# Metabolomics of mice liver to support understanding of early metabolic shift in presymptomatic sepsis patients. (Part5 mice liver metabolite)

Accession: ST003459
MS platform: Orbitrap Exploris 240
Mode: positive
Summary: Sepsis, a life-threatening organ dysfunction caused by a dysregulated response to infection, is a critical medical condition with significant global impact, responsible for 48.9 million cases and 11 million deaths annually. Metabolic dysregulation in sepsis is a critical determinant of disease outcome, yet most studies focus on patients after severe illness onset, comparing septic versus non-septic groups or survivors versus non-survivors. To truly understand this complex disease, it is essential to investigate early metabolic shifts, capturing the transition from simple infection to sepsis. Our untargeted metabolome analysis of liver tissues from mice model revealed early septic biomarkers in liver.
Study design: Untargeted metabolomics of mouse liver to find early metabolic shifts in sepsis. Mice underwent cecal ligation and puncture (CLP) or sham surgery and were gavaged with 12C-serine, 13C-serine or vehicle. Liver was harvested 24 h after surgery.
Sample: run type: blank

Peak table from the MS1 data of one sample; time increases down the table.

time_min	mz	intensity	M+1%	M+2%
11.63	152.969	6.4e4	-	-
11.63	141.001	6.3e4	-	-
11.63	361.222	6.0e4	-	-
11.63	207.174	5.9e4	-	-
11.64	340.358	1.9e5	-	-
11.64	144.983	7.8e4	-	-
11.64	300.290	6.5e4	-	-
11.64	184.133	5.6e4	-	-
11.65	272.258	1.9e5	-	-
11.65	277.214	1.4e5	-	-
11.65	237.221	1.3e5	-	-
11.65	426.324	1.2e5	-	-
11.65	103.075	8.8e4	-	-
11.65	183.174	7.6e4	-	-
11.65	230.183	7.4e4	-	-
11.65	172.170	7.1e4	-	-
11.65	237.185	7.0e4	-	-
11.65	139.075	7.0e4	-	-
11.65	448.350	5.9e4	-	-
11.65	70.073	5.7e4	-	-
11.66	518.812	7.1e4	-	-
11.66	428.381	6.9e4	-	-
11.66	185.154	6.7e4	-	-
11.66	97.101	5.3e4	-	-
11.67	377.326	1.5e5	-	-
11.67	249.206	8.5e4	-	-
11.67	336.326	8.5e4	-	-
11.67	528.767	8.2e4	-	-
11.67	565.855	7.1e4	-	-
11.67	341.361	6.9e4	-	-
11.68	137.096	8.3e4	-	-
11.68	129.091	7.8e4	-	-
11.68	220.935	5.7e4	-	-
11.68	88.022	5.5e4	-	-
11.70	393.298	2.5e5	-	-
11.70	402.358	1.2e5	-	-
11.70	337.235	8.4e4	-	-
11.70	241.180	8.2e4	-	-
11.71	449.360	1.0e5	-	-
11.71	243.195	7.8e4	-	-
11.71	119.085	7.1e4	-	-
11.71	446.802	6.5e4	-	-
11.72	747.567	1.0e5	-	-
11.72	315.134	7.9e4	-	-
11.72	199.133	7.5e4	-	-
11.72	587.868	7.4e4	-	-
11.72	615.455	7.0e4	-	-
11.72	154.123	6.9e4	-	-
11.73	832.585	1.3e5	-	-
11.73	388.342	9.0e4	-	-
11.73	135.117	7.2e4	-	-
11.74	270.315	1.1e5	-	-
11.74	537.149	1.0e5	-	-
11.74	67.054	6.5e4	-	-
11.74	365.303	5.7e4	-	-
11.75	200.165	6.9e4	-	-
11.75	172.170	6.6e4	-	-
11.75	181.987	6.5e4	-	-
11.75	282.204	5.1e4	-	-
11.76	702.536	4.2e5	-	-
11.76	371.101	2.8e5	31	28
11.76	491.309	8.5e4	-	-
11.76	287.269	6.8e4	-	-
11.76	543.842	6.5e4	-	-
11.76	470.812	6.2e4	-	-
11.77	291.195	7.6e4	-	-
11.77	380.337	6.2e4	-	-
11.78	521.773	8.0e4	-	-
11.78	313.177	7.1e4	-	-
11.78	744.554	6.7e4	-	-
11.78	573.358	6.3e4	-	-
11.79	768.554	2.6e5	-	-
11.79	311.164	1.1e5	-	-
11.79	444.405	9.2e4	-	-
11.79	679.342	8.9e4	-	-
11.79	215.126	7.0e4	-	-
11.79	538.538	5.9e4	-	-
11.81	331.889	7.5e4	-	-
11.81	774.557	7.1e4	-	-
11.82	285.298	8.5e4	-	-
11.82	85.101	7.7e4	-	-
11.82	237.185	7.6e4	-	-
11.82	297.242	7.2e4	-	-
11.82	422.311	6.9e4	-	-
11.82	150.112	6.3e4	-	-
11.82	135.969	5.8e4	-	-
11.82	193.159	5.7e4	-	-
11.83	193.122	8.1e4	-	-
11.83	361.222	6.0e4	-	-
11.84	369.384	2.1e5	-	-
11.84	271.206	1.1e5	-	-
11.84	209.190	7.6e4	-	-
11.84	213.185	7.4e4	-	-
11.84	556.442	6.9e4	-	-
11.84	174.962	6.7e4	-	-
11.84	308.280	6.5e4	-	-
11.85	427.378	2.4e5	-	-
11.85	730.531	1.0e5	-	-
11.85	183.138	7.9e4	-	-
11.85	268.227	6.7e4	-	-
11.85	157.084	5.8e4	-	-
11.86	415.211	5.9e4	-	-
11.86	609.881	5.6e4	-	-
11.88	760.463	8.8e4	-	-
11.88	477.301	7.6e4	-	-
11.88	687.508	7.1e4	-	-
11.88	93.070	5.9e4	-	-
11.88	537.463	5.6e4	-	-
11.89	521.829	7.2e4	-	-
11.89	144.983	6.7e4	-	-
11.89	177.956	6.6e4	-	-
11.89	471.795	6.3e4	-	-
11.89	158.118	5.8e4	-	-
11.89	141.001	5.3e4	-	-
11.90	111.080	8.7e4	-	-
11.90	154.123	8.4e4	-	-
11.90	336.326	6.6e4	-	-
11.90	196.126	5.8e4	-	-
11.91	377.229	2.3e5	-	-
11.91	348.275	1.2e5	-	-
11.91	70.065	8.5e4	-	-
11.91	327.078	7.8e4	-	-
11.91	573.359	7.2e4	-	-
11.91	206.988	6.9e4	-	-
11.91	632.277	6.6e4	-	-
11.93	103.075	7.5e4	-	-
11.93	106.086	6.5e4	-	-
11.93	246.178	6.2e4	-	-
11.93	153.127	6.2e4	-	-
11.94	270.279	1.7e5	-	-
11.94	89.964	6.8e4	-	-
11.95	365.303	6.7e4	-	-
11.96	686.505	1.6e5	-	-
11.96	587.868	7.1e4	-	-
11.96	127.075	6.8e4	-	-
11.96	225.110	6.1e4	-	-
11.96	229.143	6.0e4	-	-
11.97	642.479	2.2e5	48	-
11.97	200.165	8.7e4	-	-
11.97	303.253	8.5e4	-	-
11.97	322.272	8.1e4	-	-
11.97	187.133	6.9e4	-	-
11.97	337.932	5.9e4	-	-
11.97	148.097	5.9e4	-	-
11.98	394.353	2.6e5	-	-
11.99	300.290	3.7e5	20	-
11.99	535.335	9.9e4	-	-
11.99	543.842	9.2e4	-	-
11.99	109.065	8.4e4	-	-
11.99	554.410	7.9e4	-	-
11.99	549.507	5.4e4	-	-
12.00	347.125	7.0e4	-	-
12.01	598.453	2.9e5	38	-
12.01	388.394	2.1e5	-	-
12.01	533.280	1.4e5	-	-
12.01	579.361	9.1e4	-	-
12.01	230.183	6.7e4	-	-
12.01	123.055	6.2e4	-	-
12.02	684.203	7.0e4	-	-
12.02	131.070	6.7e4	-	-
12.02	336.326	6.3e4	-	-
12.04	244.191	7.8e4	-	-
12.04	187.096	7.2e4	-	-
12.04	207.159	7.2e4	-	-
12.05	472.781	6.8e4	-	-
12.05	326.147	6.4e4	-	-
12.06	600.698	6.8e4	-	-
12.06	518.812	6.1e4	-	-
12.07	139.112	9.4e4	-	-
12.07	521.773	9.2e4	-	-
12.07	272.258	9.1e4	-	-
12.07	125.032	8.0e4	-	-
12.07	172.170	6.8e4	-	-
12.07	154.123	6.2e4	-	-
12.07	193.159	6.0e4	-	-
12.07	304.941	5.8e4	-	-
12.08	554.428	2.9e5	40	-
12.08	810.601	1.3e5	-	-
12.08	746.562	1.1e5	-	-
12.08	470.812	8.3e4	-	-
12.08	471.796	8.2e4	-	-
12.08	181.987	7.6e4	-	-
12.08	491.309	7.6e4	-	-
12.08	319.284	7.1e4	-	-
12.08	244.227	6.7e4	-	-
12.08	253.143	6.5e4	-	-
12.08	469.329	6.2e4	-	-
12.08	119.085	5.9e4	-	-
12.08	130.123	5.6e4	-	-
12.08	241.143	5.6e4	-	-
12.08	343.296	5.5e4	-	-
12.09	719.703	5.5e4	-	-
12.10	804.489	5.7e4	-	-
12.11	537.536	1.8e5	-	-
12.11	557.348	8.7e4	-	-
12.11	193.143	8.7e4	-	-
12.11	246.862	7.2e4	-	-
12.11	511.327	6.6e4	-	-
12.11	365.303	5.8e4	-	-
12.12	388.342	1.6e5	-	-
